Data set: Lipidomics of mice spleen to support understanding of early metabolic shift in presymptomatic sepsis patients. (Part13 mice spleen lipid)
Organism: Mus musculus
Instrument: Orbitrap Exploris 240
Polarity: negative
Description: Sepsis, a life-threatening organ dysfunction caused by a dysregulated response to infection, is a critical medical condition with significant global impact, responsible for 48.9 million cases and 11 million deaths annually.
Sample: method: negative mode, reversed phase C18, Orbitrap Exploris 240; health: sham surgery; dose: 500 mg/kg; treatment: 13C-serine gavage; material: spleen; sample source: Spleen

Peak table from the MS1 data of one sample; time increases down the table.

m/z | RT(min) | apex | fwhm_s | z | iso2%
534.969 | 1.35 | 1.2e5 | 6 | 1 | 71
743.182 | 1.35 | 1.1e5 | 3 | - | -
493.242 | 1.36 | 3.7e5 | 19 | 1 | -
341.049 | 1.36 | 3.0e5 | 32 | - | -
519.996 | 1.36 | 2.1e5 | 6 | 1 | -
299.044 | 1.36 | 1.9e5 | 7 | - | -
239.949 | 1.36 | 1.1e5 | 18 | - | -
528.309 | 1.37 | 4.7e5 | 4 | 1 | 21
221.025 | 1.37 | 3.8e5 | 33 | - | -
299.002 | 1.37 | 2.7e5 | 32 | - | -
549.016 | 1.37 | 2.0e5 | 4 | 1 | -
567.941 | 1.37 | 1.3e5 | 3 | - | -
475.071 | 1.37 | 1.1e5 | 5 | - | -
581.958 | 1.38 | 6.7e5 | 3 | 1 | 64
591.986 | 1.38 | 2.9e5 | 3 | 1 | -
571.930 | 1.38 | 2.8e5 | 3 | - | -
573.926 | 1.38 | 2.2e5 | 3 | - | -
493.133 | 1.38 | 1.9e5 | 3 | - | -
447.064 | 1.41 | 4.4e5 | 3 | 1 | -
902.132 | 1.41 | 2.9e5 | 3 | - | -
572.384 | 1.41 | 2.7e5 | 3 | - | -
566.346 | 1.42 | 9.1e5 | 4 | 1 | 11
224.027 | 1.42 | 8.2e5 | 4 | - | -
627.067 | 1.42 | 7.7e5 | 5 | 1 | 41
594.014 | 1.42 | 6.7e5 | 6 | - | -
621.092 | 1.42 | 6.4e5 | 6 | 1 | -
497.093 | 1.42 | 6.1e5 | 4 | 1 | 41
203.087 | 1.42 | 5.9e5 | 5 | - | -
241.057 | 1.42 | 5.8e5 | 4 | - | -
619.016 | 1.42 | 4.4e5 | 6 | 1 | 32
645.073 | 1.42 | 4.4e5 | 6 | - | -
487.112 | 1.42 | 4.0e5 | 3 | 1 | -
610.985 | 1.42 | 3.4e5 | 6 | 1 | -
663.997 | 1.42 | 3.3e5 | 6 | 1 | 42
590.041 | 1.42 | 3.0e5 | 4 | 1 | -
544.038 | 1.42 | 2.7e5 | 3 | - | -
225.008 | 1.42 | 2.3e5 | 5 | - | -
620.092 | 1.42 | 2.3e5 | 5 | - | -
703.348 | 1.42 | 2.2e5 | 4 | - | -
203.074 | 1.42 | 2.0e5 | 5 | - | -
545.040 | 1.42 | 2.0e5 | 3 | - | -
1441.271 | 1.42 | 1.9e5 | 3 | - | -
201.071 | 1.42 | 1.5e5 | 3 | - | -
561.040 | 1.42 | 1.3e5 | 4 | - | -
632.817 | 1.42 | 1.3e5 | 10 | - | -
645.992 | 1.43 | 9.7e5 | 6 | 1 | 70
463.095 | 1.43 | 8.7e5 | 3 | 1 | -
656.021 | 1.43 | 7.7e5 | 5 | 1 | 33
225.025 | 1.43 | 6.2e5 | 3 | - | -
240.059 | 1.43 | 6.0e5 | 3 | - | -
549.090 | 1.43 | 5.1e5 | 5 | 1 | 81
583.985 | 1.43 | 4.2e5 | 6 | 1 | -
593.097 | 1.43 | 3.9e5 | 5 | 1 | 28
509.100 | 1.43 | 3.8e5 | 3 | 1 | -
674.026 | 1.43 | 3.6e5 | 4 | 1 | -
974.156 | 1.43 | 3.1e5 | 4 | 1 | -
507.121 | 1.43 | 2.6e5 | 3 | - | -
552.087 | 1.43 | 2.4e5 | 4 | - | -
500.071 | 1.43 | 2.0e5 | 3 | - | -
1438.275 | 1.43 | 1.8e5 | 3 | 1 | -
629.988 | 1.43 | 1.7e5 | 6 | - | -
1020.158 | 1.43 | 1.6e5 | 4 | 1 | -
641.377 | 1.43 | 1.5e5 | 5 | - | -
688.039 | 1.43 | 1.5e5 | 5 | - | -
227.494 | 1.43 | 1.5e5 | 7 | - | -
551.012 | 1.43 | 1.5e5 | 5 | - | -
526.091 | 1.43 | 1.2e5 | 4 | - | -
630.990 | 1.43 | 1.2e5 | 4 | - | -
564.830 | 1.43 | 1.1e5 | 6 | - | -
621.957 | 1.44 | 5.8e5 | 6 | 1 | -
604.043 | 1.44 | 3.9e5 | 5 | 1 | -
623.028 | 1.44 | 1.8e5 | 5 | - | -
255.770 | 1.44 | 1.1e5 | 3 | - | -
608.988 | 1.45 | 6.2e5 | 6 | 1 | -
556.304 | 1.45 | 5.3e5 | 4 | 1 | -
595.015 | 1.45 | 3.1e5 | 6 | - | -
646.073 | 1.45 | 1.9e5 | 6 | 1 | -
640.016 | 1.45 | 1.7e5 | 5 | - | -
631.987 | 1.45 | 1.3e5 | 6 | - | -
641.019 | 1.45 | 1.2e5 | 5 | 1 | -
623.954 | 1.46 | 6.6e5 | 6 | 1 | 76
485.338 | 1.48 | 7.8e5 | 4 | 1 | -
478.294 | 1.49 | 5.3e5 | 4 | 1 | -
677.981 | 1.49 | 2.8e5 | 3 | - | -
563.033 | 1.51 | 8.4e5 | 5 | 1 | 30
462.080 | 1.51 | 7.8e5 | 4 | 1 | 94
581.958 | 1.51 | 6.4e5 | 5 | 1 | 56
591.987 | 1.51 | 3.5e5 | 3 | 1 | 31
447.064 | 1.51 | 2.9e5 | 4 | 1 | 24
225.008 | 1.51 | 2.3e5 | 3 | - | -
466.074 | 1.51 | 2.3e5 | 4 | 1 | -
417.207 | 1.51 | 2.1e5 | 3 | 1 | -
430.097 | 1.51 | 1.6e5 | 3 | 1 | -
436.132 | 1.51 | 1.3e5 | 3 | - | -
210.950 | 1.53 | 8.4e5 | 32 | - | -
493.242 | 1.53 | 3.1e5 | 32 | 1 | -
637.052 | 1.53 | 1.7e5 | 4 | 1 | 34
609.059 | 1.54 | 2.1e5 | 3 | 1 | 29
571.929 | 1.54 | 1.8e5 | 5 | 1 | 73
627.981 | 1.54 | 1.4e5 | 4 | 1 | 67
655.061 | 1.57 | 4.0e5 | 4 | 1 | 38
663.958 | 1.57 | 1.5e5 | 5 | 1 | 98
449.043 | 1.57 | 1.2e5 | 5 | 1 | 26
673.987 | 1.58 | 2.0e5 | 4 | 1 | 68
355.028 | 1.59 | 1.2e5 | 24 | - | -
436.283 | 1.61 | 6.6e5 | 5 | 1 | 4
228.960 | 1.61 | 1.1e5 | 61 | - | -
219.175 | 1.66 | 3.4e5 | 5 | 1 | -
655.976 | 1.67 | 1.3e5 | 7 | 1 | 49
683.057 | 1.68 | 5.7e5 | 4 | 1 | 37
567.088 | 1.68 | 3.1e5 | 4 | 1 | 32
691.953 | 1.68 | 2.9e5 | 4 | 1 | 107
701.982 | 1.68 | 1.7e5 | 4 | 1 | 74
462.299 | 1.69 | 2.6e5 | 5 | 1 | -
229.874 | 1.71 | 1.5e5 | 31 | - | -
637.053 | 1.71 | 1.5e5 | 7 | 1 | 36
207.837 | 1.73 | 4.0e5 | 31 | - | -
533.041 | 1.73 | 1.4e5 | 3 | 1 | 22
597.010 | 1.77 | 2.2e5 | 10 | - | -
606.038 | 1.77 | 2.1e5 | 9 | - | -
217.866 | 1.77 | 2.0e5 | 30 | - | -
209.834 | 1.77 | 1.5e5 | 30 | - | -
205.840 | 1.78 | 3.7e5 | 31 | - | -
229.920 | 1.78 | 1.5e5 | 30 | - | -
219.845 | 1.79 | 7.1e5 | 31 | - | -
490.002 | 1.79 | 1.2e5 | 3 | - | -
303.939 | 1.79 | 1.1e5 | 29 | - | -
481.969 | 1.80 | 9.5e5 | 4 | 1 | 68
502.027 | 1.80 | 8.9e5 | 4 | 1 | 20
596.009 | 1.80 | 4.9e5 | 10 | - | -
445.078 | 1.80 | 4.7e5 | 4 | 1 | 21
598.007 | 1.80 | 3.0e5 | 10 | 1 | -
341.049 | 1.80 | 2.9e5 | 32 | - | -
541.980 | 1.80 | 2.8e5 | 4 | 1 | 54
440.027 | 1.80 | 2.6e5 | 3 | 1 | 21
485.964 | 1.80 | 2.0e5 | 4 | 1 | -
257.819 | 1.80 | 2.0e5 | 29 | - | -
204.974 | 1.80 | 1.8e5 | 30 | - | -
523.056 | 1.80 | 1.7e5 | 3 | 1 | -
506.050 | 1.80 | 1.7e5 | 3 | 1 | 57
516.079 | 1.80 | 1.6e5 | 4 | - | -
531.952 | 1.80 | 1.5e5 | 3 | 1 | 66
471.941 | 1.80 | 1.4e5 | 4 | 1 | 100
552.009 | 1.80 | 1.2e5 | 4 | 1 | 37
487.125 | 1.80 | 1.2e5 | 3 | 1 | -
440.119 | 1.80 | 1.1e5 | 4 | 1 | 64
563.069 | 1.82 | 3.7e5 | 5 | 1 | 22
367.185 | 1.82 | 3.1e5 | 3 | 1 | -
636.031 | 1.82 | 1.5e5 | 9 | 1 | 33
607.077 | 1.83 | 4.2e5 | 8 | 1 | 31
626.002 | 1.83 | 3.7e5 | 5 | 1 | 62
581.994 | 1.83 | 2.4e5 | 5 | 1 | 76
447.062 | 1.83 | 1.5e5 | 3 | 1 | 28
571.965 | 1.83 | 1.2e5 | 4 | 1 | 79
637.052 | 1.88 | 2.9e5 | 9 | 1 | 33
655.976 | 1.88 | 2.5e5 | 5 | 1 | 65
221.842 | 1.91 | 4.5e5 | 31 | - | -
215.868 | 1.91 | 2.9e5 | 30 | - | -
636.349 | 1.91 | 1.7e5 | 5 | 1 | -
698.319 | 1.91 | 1.5e5 | 5 | 1 | -
299.002 | 1.92 | 2.5e5 | 32 | 1 | -
606.038 | 1.92 | 1.6e5 | 6 | - | -
502.137 | 1.92 | 1.3e5 | 31 | 1 | 73
255.822 | 1.94 | 1.7e5 | 29 | - | -
261.892 | 1.94 | 1.4e5 | 31 | - | -
225.897 | 1.95 | 1.5e5 | 31 | - | -
577.085 | 1.96 | 6.8e5 | 6 | 1 | -
596.009 | 1.96 | 4.5e5 | 6 | 1 | 64
647.945 | 1.96 | 1.2e5 | 3 | - | -
594.378 | 1.98 | 1.4e5 | 5 | - | -
695.976 | 1.99 | 8.7e5 | 5 | 1 | -
722.009 | 1.99 | 6.8e5 | 6 | - | -
668.032 | 1.99 | 6.2e5 | 7 | - | -
695.110 | 1.99 | 5.4e5 | 5 | 1 | 44
719.091 | 1.99 | 4.3e5 | 8 | 1 | 55
371.065 | 1.99 | 3.8e5 | 4 | - | -
724.006 | 1.99 | 2.9e5 | 5 | - | -
748.044 | 1.99 | 2.7e5 | 6 | - | -
1183.169 | 1.99 | 2.4e5 | 5 | - | -
1159.168 | 1.99 | 2.3e5 | 5 | - | -
201.071 | 1.99 | 2.3e5 | 5 | - | -
626.105 | 1.99 | 2.2e5 | 6 | - | -
704.003 | 1.99 | 1.9e5 | 8 | 1 | 94
668.116 | 1.99 | 1.8e5 | 6 | - | -
1158.168 | 1.99 | 1.5e5 | 4 | - | -
714.034 | 1.99 | 1.4e5 | 8 | - | -
294.885 | 1.99 | 1.4e5 | 90 | - | -
669.115 | 1.99 | 1.4e5 | 6 | - | -
809.070 | 1.99 | 1.2e5 | 7 | - | -
203.074 | 2.00 | 3.8e5 | 4 | - | -
299.026 | 2.00 | 3.0e5 | 4 | - | -
678.062 | 2.00 | 2.9e5 | 6 | - | -
1122.192 | 2.00 | 2.7e5 | 4 | 1 | -
694.111 | 2.00 | 2.0e5 | 5 | - | -
627.103 | 2.00 | 1.7e5 | 4 | - | -
750.043 | 2.00 | 1.7e5 | 5 | - | -
561.131 | 2.01 | 7.3e5 | 5 | 1 | -
607.137 | 2.01 | 7.3e5 | 5 | 1 | 22
701.086 | 2.01 | 6.7e5 | 6 | 1 | 43
683.005 | 2.01 | 6.3e5 | 8 | 1 | 82
730.039 | 2.01 | 5.9e5 | 6 | 1 | 42
664.060 | 2.01 | 4.6e5 | 4 | 1 | 55
693.035 | 2.01 | 3.6e5 | 7 | 1 | 42
738.015 | 2.01 | 2.8e5 | 6 | - | -
625.030 | 2.01 | 2.1e5 | 4 | - | -
635.059 | 2.01 | 2.1e5 | 4 | - | -
227.491 | 2.01 | 1.9e5 | 5 | - | -
255.771 | 2.01 | 1.8e5 | 6 | - | -
681.022 | 2.01 | 1.7e5 | 3 | - | -
285.065 | 2.01 | 1.7e5 | 3 | - | -
665.155 | 2.01 | 1.6e5 | 4 | - | -
720.011 | 2.03 | 1.0e6 | 6 | 1 | -
667.116 | 2.03 | 3.9e5 | 7 | - | -
658.004 | 2.03 | 3.7e5 | 8 | 1 | -
723.008 | 2.03 | 3.5e5 | 6 | - | -
1184.169 | 2.03 | 1.9e5 | 4 | - | -
618.058 | 2.03 | 1.7e5 | 5 | - | -
606.139 | 2.03 | 1.7e5 | 3 | - | -
548.297 | 2.03 | 1.6e5 | 3 | - | -
740.013 | 2.03 | 1.6e5 | 8 | - | -
227.496 | 2.03 | 1.2e5 | 5 | - | -
1186.168 | 2.03 | 1.2e5 | 5 | - | -
625.105 | 2.04 | 5.0e5 | 6 | - | -
327.233 | 2.04 | 3.9e5 | 3 | - | -
623.109 | 2.04 | 3.8e5 | 6 | 1 | -
669.034 | 2.04 | 3.1e5 | 7 | - | -
679.063 | 2.04 | 2.2e5 | 7 | - | -
693.135 | 2.04 | 1.9e5 | 6 | - | -
889.370 | 2.05 | 5.0e5 | 3 | 1 | 64
1034.239 | 2.05 | 1.8e5 | 3 | - | -
762.058 | 2.05 | 1.7e5 | 7 | - | -
1037.235 | 2.05 | 1.3e5 | 3 | - | -
523.062 | 2.06 | 4.3e5 | 3 | 1 | 25
474.192 | 2.06 | 2.8e5 | 3 | 1 | -
445.238 | 2.06 | 2.8e5 | 3 | - | -
417.244 | 2.06 | 1.4e5 | 3 | - | -
465.166 | 2.07 | 1.3e5 | 3 | - | -
727.104 | 2.07 | 1.3e5 | 3 | - | -
712.029 | 2.07 | 1.1e5 | 4 | - | -
702.001 | 2.08 | 1.4e5 | 4 | 1 | -
684.080 | 2.08 | 1.2e5 | 5 | - | -
234.761 | 2.09 | 1.5e5 | 4 | - | -
256.955 | 2.10 | 5.5e5 | 7 | - | -
229.874 | 2.10 | 1.3e5 | 5 | - | -
209.834 | 2.10 | 1.1e5 | 5 | - | -
219.845 | 2.11 | 6.0e5 | 5 | - | -
221.842 | 2.11 | 3.7e5 | 5 | - | -
577.084 | 2.11 | 3.4e5 | 4 | 1 | -
207.837 | 2.11 | 2.8e5 | 5 | - | -
205.840 | 2.11 | 2.8e5 | 5 | - | -
341.049 | 2.11 | 2.8e5 | 5 | - | -
215.868 | 2.11 | 2.3e5 | 5 | - | -
596.009 | 2.11 | 2.2e5 | 3 | - | -
257.819 | 2.11 | 1.5e5 | 5 | - | -
585.980 | 2.11 | 1.4e5 | 3 | - | -
255.822 | 2.11 | 1.4e5 | 5 | - | -
598.007 | 2.11 | 1.3e5 | 3 | - | -
261.892 | 2.11 | 1.2e5 | 4 | - | -
229.921 | 2.11 | 1.2e5 | 5 | - | -
217.865 | 2.12 | 1.5e5 | 5 | - | -
455.138 | 2.14 | 9.6e5 | 3 | - | -
494.105 | 2.14 | 7.6e5 | 3 | 1 | 12
513.117 | 2.14 | 2.1e5 | 3 | - | -
477.140 | 2.14 | 2.0e5 | 3 | - | -
515.114 | 2.14 | 1.5e5 | 2 | - | -
489.246 | 2.14 | 1.3e5 | 3 | - | -
371.066 | 2.15 | 8.0e5 | 7 | 1 | 19
671.099 | 2.15 | 3.6e5 | 3 | 1 | 51
523.061 | 2.15 | 3.4e5 | 3 | 1 | 30
595.101 | 2.16 | 6.0e5 | 4 | 1 | 31
502.859 | 2.16 | 2.2e5 | 35 | - | -
248.900 | 2.16 | 2.1e5 | 7 | - | -
804.398 | 2.16 | 1.8e5 | 6 | - | -
513.226 | 2.16 | 1.8e5 | 6 | - | -
373.045 | 2.16 | 1.3e5 | 8 | 1 | -
421.226 | 2.17 | 8.8e5 | 5 | 1 | -
339.200 | 2.17 | 7.7e5 | 5 | 1 | -
417.244 | 2.17 | 7.2e5 | 5 | 1 | 12
507.121 | 2.17 | 6.9e5 | 8 | - | -
735.520 | 2.17 | 5.0e5 | 3 | 1 | -
604.150 | 2.17 | 4.4e5 | 6 | 1 | -
265.148 | 2.17 | 4.1e5 | 5 | 1 | -
683.504 | 2.17 | 3.8e5 | 4 | 1 | -
277.184 | 2.17 | 3.6e5 | 5 | 1 | -
429.195 | 2.17 | 3.2e5 | 4 | 1 | -
429.266 | 2.17 | 2.9e5 | 7 | 1 | -
291.200 | 2.17 | 2.8e5 | 5 | 1 | -
542.179 | 2.17 | 2.7e5 | 6 | - | -
293.179 | 2.17 | 2.3e5 | 5 | - | -
509.119 | 2.17 | 1.9e5 | 8 | 1 | -
734.107 | 2.17 | 1.8e5 | 5 | 1 | -
310.870 | 2.17 | 1.7e5 | 6 | - | -
802.095 | 2.17 | 1.6e5 | 6 | 1 | -
725.493 | 2.17 | 1.6e5 | 3 | - | -
575.197 | 2.17 | 1.5e5 | 5 | 1 | -
643.184 | 2.17 | 1.4e5 | 5 | - | -
785.426 | 2.17 | 1.3e5 | 3 | 1 | 100
806.397 | 2.17 | 1.2e5 | 5 | - | -
997.810 | 2.17 | 1.2e5 | 3 | 1 | -
474.192 | 2.18 | 6.5e5 | 5 | 1 | -
297.153 | 2.18 | 6.2e5 | 5 | 1 | -
752.510 | 2.18 | 5.8e5 | 4 | 1 | 14
672.136 | 2.18 | 3.9e5 | 6 | 1 | -
288.936 | 2.18 | 3.8e5 | 12 | 1 | 16
495.221 | 2.18 | 3.4e5 | 7 | 1 | -
434.872 | 2.18 | 2.5e5 | 115 | - | -
365.246 | 2.18 | 2.2e5 | 4 | - | -
305.215 | 2.18 | 2.1e5 | 4 | - | -
740.124 | 2.18 | 2.0e5 | 4 | 1 | -
309.174 | 2.18 | 1.9e5 | 5 | - | -
1358.056 | 2.18 | 1.7e5 | 3 | 1 | -
353.200 | 2.18 | 1.2e5 | 6 | - | -
751.514 | 2.18 | 1.2e5 | 3 | - | -
249.978 | 2.19 | 2.2e5 | 15 | - | -
638.834 | 2.19 | 1.4e5 | 14 | - | -
803.397 | 2.20 | 3.3e5 | 6 | - | -
464.163 | 2.21 | 9.8e5 | 8 | 1 | 36
805.395 | 2.21 | 2.7e5 | 6 | - | -
801.399 | 2.21 | 2.5e5 | 6 | 1 | -
458.127 | 2.22 | 4.4e5 | 4 | 1 | -
452.139 | 2.22 | 3.1e5 | 5 | 1 | -
477.141 | 2.22 | 2.3e5 | 5 | 1 | 37
465.208 | 2.22 | 1.4e5 | 3 | - | -
494.105 | 2.23 | 8.2e5 | 5 | 1 | 15
303.233 | 2.23 | 5.7e5 | 3 | 1 | -
508.122 | 2.23 | 2.8e5 | 8 | - | -
513.117 | 2.23 | 2.3e5 | 4 | - | -
300.026 | 2.23 | 2.1e5 | 4 | - | -
859.345 | 2.23 | 1.8e5 | 3 | 1 | 42
488.116 | 2.23 | 1.6e5 | 3 | - | -
515.114 | 2.23 | 1.6e5 | 5 | - | -
239.949 | 2.23 | 1.5e5 | 8 | - | -
301.023 | 2.23 | 1.4e5 | 4 | - | -
489.246 | 2.23 | 1.2e5 | 5 | 1 | -
584.078 | 2.24 | 3.6e5 | 3 | 1 | 30
666.005 | 2.24 | 3.2e5 | 3 | 1 | 32
464.074 | 2.24 | 1.8e5 | 3 | - | -
517.240 | 2.24 | 1.6e5 | 5 | 1 | -
466.071 | 2.24 | 1.6e5 | 4 | - | -
717.105 | 2.24 | 1.5e5 | 4 | - | -
225.897 | 2.24 | 1.4e5 | 8 | - | -
655.061 | 2.24 | 1.3e5 | 3 | 1 | -
637.050 | 2.25 | 6.1e5 | 3 | 1 | 36
655.976 | 2.25 | 5.7e5 | 4 | 1 | 66
221.025 | 2.25 | 3.0e5 | 20 | - | -
591.118 | 2.25 | 1.9e5 | 3 | 1 | 24
680.057 | 2.25 | 1.7e5 | 4 | 1 | -
229.920 | 2.25 | 1.1e5 | 7 | - | -
785.092 | 2.26 | 5.4e5 | 3 | 1 | -
493.242 | 2.26 | 3.3e5 | 9 | - | -
734.095 | 2.26 | 2.6e5 | 3 | 1 | 51
707.076 | 2.26 | 2.5e5 | 4 | 1 | 88
299.002 | 2.26 | 2.5e5 | 7 | - | -
645.947 | 2.26 | 2.1e5 | 4 | 1 | 99
816.021 | 2.26 | 2.1e5 | 4 | 1 | 56
346.018 | 2.26 | 1.2e5 | 8 | - | -
651.104 | 2.28 | 7.3e5 | 5 | 1 | 18
210.950 | 2.28 | 6.8e5 | 8 | - | -
447.064 | 2.28 | 5.8e5 | 5 | 1 | 23
788.066 | 2.28 | 3.4e5 | 4 | 1 | 40
255.822 | 2.28 | 1.5e5 | 8 | - | -
502.138 | 2.28 | 1.5e5 | 6 | - | -
229.874 | 2.28 | 1.3e5 | 7 | - | -
256.955 | 2.29 | 6.0e5 | 8 | - | -
672.005 | 2.29 | 5.6e5 | 3 | 1 | 67
805.993 | 2.29 | 4.2e5 | 4 | 1 | 87
787.067 | 2.29 | 4.0e5 | 4 | - | -
682.035 | 2.29 | 2.8e5 | 4 | - | -
217.866 | 2.29 | 1.9e5 | 7 | - | -
660.001 | 2.29 | 1.8e5 | 4 | 1 | 64
683.057 | 2.29 | 1.3e5 | 5 | 1 | 33
795.964 | 2.29 | 1.3e5 | 4 | 1 | 102
294.885 | 2.29 | 1.2e5 | 8 | - | -
653.079 | 2.30 | 6.3e5 | 4 | 1 | 37
219.845 | 2.30 | 6.1e5 | 6 | - | -
663.974 | 2.30 | 2.2e5 | 3 | 1 | 40
661.979 | 2.30 | 1.9e5 | 3 | 1 | -
257.819 | 2.30 | 1.5e5 | 5 | - | -
261.892 | 2.30 | 1.3e5 | 5 | - | -
594.014 | 2.34 | 6.6e5 | 6 | 1 | -
464.314 | 2.34 | 5.0e5 | 5 | 1 | -
551.012 | 2.34 | 3.8e5 | 5 | - | -
663.997 | 2.34 | 3.7e5 | 4 | 1 | 49
610.061 | 2.34 | 3.2e5 | 5 | - | -
656.020 | 2.34 | 2.8e5 | 5 | - | -
583.986 | 2.35 | 8.1e5 | 5 | 1 | -
645.991 | 2.35 | 5.9e5 | 6 | 1 | 61
623.955 | 2.35 | 5.1e5 | 4 | 1 | 51
1014.125 | 2.35 | 5.0e5 | 4 | 1 | 55
203.074 | 2.35 | 4.9e5 | 4 | - | -
1013.128 | 2.35 | 4.6e5 | 3 | - | -
1012.126 | 2.35 | 4.4e5 | 4 | - | -
621.957 | 2.35 | 4.1e5 | 3 | - | -
591.137 | 2.35 | 4.0e5 | 5 | - | -
201.071 | 2.35 | 3.6e5 | 4 | - | -
621.091 | 2.35 | 3.1e5 | 5 | - | -
553.009 | 2.35 | 3.1e5 | 5 | - | -
592.138 | 2.35 | 2.9e5 | 5 | - | -
227.492 | 2.35 | 2.9e5 | 5 | - | -
947.196 | 2.35 | 2.8e5 | 3 | - | -
